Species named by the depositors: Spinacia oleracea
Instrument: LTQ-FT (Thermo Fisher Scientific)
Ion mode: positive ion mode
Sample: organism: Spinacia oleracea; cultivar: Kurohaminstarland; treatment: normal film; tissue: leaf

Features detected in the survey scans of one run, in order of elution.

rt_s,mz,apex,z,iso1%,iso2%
391,921.389,9.6e4,-,-,-
391,1000.635,9.4e4,-,-,-
391,1382.050,9.3e4,-,-,-
391,176.122,8.6e4,-,-,-
391,368.562,7.5e4,-,-,-
391,345.527,4.8e4,-,-,-
391,425.254,3.5e4,-,-,-
391,325.202,3.4e4,-,-,-
391,359.755,3.3e4,-,-,-
393,691.056,1.0e5,-,-,-
393,507.280,8.4e4,-,-,-
393,614.250,6.9e4,-,-,-
393,460.704,6.9e4,-,-,-
393,425.266,6.8e4,-,-,-
393,394.892,6.2e4,-,-,-
393,552.827,5.4e4,-,-,-
393,703.461,5.3e4,-,-,-
393,460.691,4.4e4,-,-,-
393,624.358,3.8e4,-,-,-
393,118.086,3.8e4,-,-,-
393,118.086,3.7e4,-,-,-
393,394.878,3.7e4,-,-,-
393,345.531,3.5e4,-,-,-
394,614.276,7.5e4,-,-,-
394,552.850,6.3e4,-,-,-
394,394.896,5.2e4,-,-,-
394,425.272,4.4e4,-,-,-
394,368.573,4.0e4,-,-,-
398,614.285,4.0e4,-,-,-
400,810.416,3.9e4,2,103,-
401,255.108,5.0e4,-,-,-
401,293.063,4.4e4,-,-,-
401,376.038,4.0e4,-,-,-
403,370.171,1.0e5,-,-,-
403,1065.315,6.4e4,1,39,-
403,724.200,3.8e4,-,-,-
405,458.187,6.9e5,1,19,-
405,800.304,2.1e5,1,34,-
405,1142.422,1.2e5,1,56,-
411,325.113,4.0e5,1,10,-
